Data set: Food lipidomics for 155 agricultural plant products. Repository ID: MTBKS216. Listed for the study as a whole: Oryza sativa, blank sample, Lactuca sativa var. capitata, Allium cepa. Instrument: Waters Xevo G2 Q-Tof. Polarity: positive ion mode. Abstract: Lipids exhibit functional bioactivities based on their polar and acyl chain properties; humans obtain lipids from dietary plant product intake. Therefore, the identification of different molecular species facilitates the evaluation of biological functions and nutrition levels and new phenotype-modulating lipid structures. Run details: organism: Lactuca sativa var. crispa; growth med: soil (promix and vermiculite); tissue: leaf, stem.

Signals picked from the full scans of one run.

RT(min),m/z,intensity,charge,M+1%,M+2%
6.83,899.730,1.1e3,-,-,-
6.83,1057.776,6.3e2,-,-,-
6.83,565.546,5.9e2,-,-,-
6.83,716.527,5.6e2,-,-,-
6.83,720.659,4.2e2,-,-,-
6.83,279.153,4.0e2,-,-,-
6.83,786.585,3.7e2,-,-,-
6.83,845.698,3.6e2,-,-,-
6.83,139.127,3.6e2,-,-,-
6.84,715.503,1.2e3,-,-,-
6.84,1463.023,6.3e2,-,-,-
6.84,593.473,6.1e2,-,-,-
6.84,887.742,5.8e2,-,-,-
6.84,552.437,5.7e2,-,-,-
6.84,637.593,5.4e2,-,-,-
6.84,908.501,3.9e2,-,-,-
6.84,582.576,3.7e2,-,-,-
6.84,599.497,3.6e2,-,-,-
6.84,740.713,3.2e2,-,-,-
6.84,1035.825,1.0e3,-,-,-
6.84,1079.844,6.2e2,-,-,-
6.84,757.555,5.3e2,-,-,-
6.84,783.570,4.7e2,-,-,-
6.84,842.661,4.6e2,-,-,-
6.84,614.591,3.4e2,-,-,-
6.84,717.542,3.3e2,-,-,-
6.84,761.589,3.2e2,-,-,-
6.85,749.620,1.6e3,-,-,-
6.85,908.256,8.7e2,-,-,-
6.85,713.499,7.0e2,-,-,-
6.85,169.133,5.2e2,-,-,-
6.85,701.667,5.1e2,-,-,-
6.85,675.655,4.7e2,-,-,-
6.85,151.120,3.4e2,-,-,-
6.85,845.610,3.2e2,-,-,-
6.85,648.627,1.6e3,1,54,-
6.85,631.600,1.2e3,-,-,-
6.85,688.473,6.2e2,-,-,-
6.85,553.546,5.1e2,-,-,-
6.85,845.675,4.5e2,-,-,-
6.85,900.521,4.3e2,2,168,-
6.85,751.622,4.3e2,-,-,-
6.86,1034.816,1.0e3,-,-,-
6.86,169.136,5.3e2,-,-,-
6.86,425.374,5.2e2,-,-,-
6.86,785.546,4.5e2,-,-,-
6.86,1036.821,4.3e2,-,-,-
6.86,531.513,3.2e2,-,-,-
6.86,907.260,7.3e2,-,-,-
6.86,660.639,6.9e2,-,-,-
6.86,868.680,5.4e2,-,-,-
6.87,486.767,1.1e3,-,-,-
6.87,873.669,6.9e2,-,-,-
6.87,780.552,6.7e2,-,-,-
6.87,844.612,6.2e2,-,-,-
6.87,575.504,5.2e2,-,-,-
6.87,425.801,4.4e2,-,-,-
6.87,895.539,4.2e2,-,-,-
6.87,748.621,3.7e2,-,-,-
6.87,338.339,3.2e2,-,-,-
6.88,170.127,8.4e2,-,-,-
6.88,631.587,7.3e2,-,-,-
6.88,616.581,6.5e2,-,-,-
6.88,784.537,6.3e2,-,-,-
6.88,485.763,5.4e2,2,72,-
6.88,906.770,3.9e2,-,-,-
6.88,630.600,3.8e2,-,-,-
6.88,596.480,3.5e2,-,-,-
6.89,922.684,1.5e3,1,71,40
6.89,712.490,9.4e2,-,-,-
6.89,688.484,7.2e2,-,-,-
6.89,970.531,7.2e2,-,-,-
6.89,865.750,7.2e2,-,-,-
6.89,972.531,6.9e2,-,-,-
6.89,722.701,6.3e2,-,-,-
6.89,552.518,6.3e2,-,-,-
6.89,425.383,5.2e2,-,-,-
6.89,616.609,4.6e2,-,-,-
6.89,167.037,3.9e2,-,-,-
6.91,785.559,4.4e2,-,-,-
6.91,846.693,3.4e2,-,-,-
6.93,812.647,5.0e2,1,46,-
6.93,975.818,4.8e2,-,-,-
6.93,277.214,4.8e2,-,-,-
6.93,905.768,4.4e2,-,-,-
6.93,858.712,3.4e2,-,-,-
6.94,598.610,1.6e3,-,-,-
6.94,629.586,1.6e3,-,-,-
6.94,780.543,7.5e2,1,59,-
6.94,599.623,7.0e2,-,-,-
6.94,603.570,6.6e2,-,-,-
6.94,640.658,5.8e2,-,-,-
6.94,325.348,5.6e2,-,-,-
6.94,859.733,5.2e2,-,-,-
6.94,649.599,4.3e2,-,-,-
6.96,596.590,1.1e3,1,53,-
6.96,551.419,7.0e2,-,-,-
6.96,886.692,4.5e2,-,-,-
6.96,923.773,4.4e2,-,-,-
6.96,844.597,3.9e2,-,-,-
6.97,872.698,1.2e3,-,-,-
6.97,873.601,8.3e2,-,-,-
6.97,850.604,6.2e2,-,-,-
6.97,697.491,4.2e2,-,-,-
6.97,125.107,3.5e2,-,-,-
6.97,323.334,3.5e2,-,-,-
6.97,885.568,3.4e2,-,-,-
6.97,697.460,3.3e2,-,-,-
6.98,391.286,1.1e3,-,-,-
6.98,1463.968,9.2e2,-,-,-
6.98,545.533,4.7e2,-,-,-
6.98,323.327,4.6e2,-,-,-
6.98,1012.859,4.4e2,-,-,-
6.98,692.519,3.5e2,-,-,-
6.98,519.514,1.3e3,1,40,-
6.98,732.673,1.1e3,-,-,-
6.98,899.707,7.8e2,-,-,-
6.98,553.430,6.8e2,-,-,-
6.98,786.599,5.1e2,-,-,-
6.98,581.450,4.6e2,-,-,-
6.98,829.651,4.1e2,-,-,-
6.98,579.563,3.6e2,-,-,-
6.99,886.734,1.4e3,1,55,-
6.99,596.601,8.1e2,-,-,-
6.99,188.959,7.9e2,-,-,-
6.99,190.959,7.7e2,-,-,-
6.99,899.742,7.6e2,1,83,31
6.99,876.708,6.5e2,-,-,-
6.99,759.564,6.4e2,-,-,-
6.99,877.694,5.7e2,-,-,-
6.99,1448.987,5.6e2,-,-,-
6.99,659.591,5.5e2,-,-,-
6.99,808.537,4.6e2,-,-,-
6.99,536.521,4.5e2,-,-,-
6.99,846.289,4.5e2,-,-,-
6.99,769.684,4.2e2,-,-,-
6.99,443.366,3.3e2,-,-,-
6.99,658.619,3.2e2,-,-,-
7.00,713.512,6.4e2,-,-,-
7.00,149.021,6.4e2,-,-,-
7.00,712.668,3.8e2,-,-,-
7.00,619.599,1.2e3,-,-,-
7.00,170.132,6.8e2,-,-,-
7.00,553.441,6.2e2,-,-,-
7.00,620.616,3.5e2,-,-,-
7.01,607.600,1.5e3,1,47,-
7.01,873.569,9.5e2,-,-,-
7.01,551.422,7.7e2,-,-,-
7.01,716.507,6.3e2,-,-,-
7.01,624.632,5.9e2,-,-,-
7.01,392.287,5.8e2,-,-,-
7.01,549.520,5.5e2,1,53,-
7.01,639.616,5.5e2,-,-,-
7.01,688.471,4.8e2,-,-,-
7.01,848.298,4.3e2,-,-,-
7.01,846.308,4.1e2,-,-,-
7.01,874.715,3.7e2,-,-,-
7.01,747.587,9.4e2,-,-,-
7.01,896.540,5.6e2,-,-,-
7.01,695.459,4.9e2,-,-,-
7.01,769.714,4.7e2,-,-,-
7.01,129.105,3.8e2,-,-,-
7.01,419.311,3.2e2,-,-,-
7.02,747.601,9.0e2,-,-,-
7.02,756.545,8.3e2,1,49,-
7.02,894.545,7.7e2,-,-,-
7.02,620.594,4.6e2,-,-,-
7.02,713.487,4.5e2,-,-,-
7.02,800.724,3.9e2,-,-,-
7.02,1053.876,3.8e2,-,-,-
7.02,1011.880,3.5e2,-,-,-
7.02,873.723,3.4e2,-,-,-
7.02,1462.973,9.8e2,-,-,-
7.02,1448.954,5.8e2,-,-,-
7.02,782.536,5.2e2,-,-,-
7.02,549.533,4.9e2,-,-,-
7.02,597.488,4.3e2,-,-,-
7.03,619.611,1.3e3,-,-,-
7.03,712.492,1.1e3,-,-,-
7.03,655.638,1.1e3,-,-,-
7.03,537.434,9.5e2,-,-,-
7.03,901.763,5.6e2,-,-,-
7.03,575.500,4.5e2,-,-,-
7.03,1440.982,4.5e2,-,-,-
7.03,656.631,4.2e2,-,-,-
7.03,890.726,9.2e2,-,-,-
7.03,561.551,8.5e2,-,-,-
7.03,1114.879,7.7e2,-,-,-
7.03,909.534,3.7e2,-,-,-
7.03,565.550,3.6e2,-,-,-
7.03,429.373,3.6e2,-,-,-
7.04,655.647,1.2e3,-,-,-
7.04,750.637,1.0e3,-,-,-
7.04,872.709,8.9e2,-,-,-
7.04,873.644,6.0e2,-,-,-
7.04,111.092,5.3e2,-,-,-
7.04,279.163,3.6e2,-,-,-
7.05,596.480,4.2e2,-,-,-
7.06,864.714,1.6e3,1,73,-
7.06,599.489,5.3e2,-,-,-
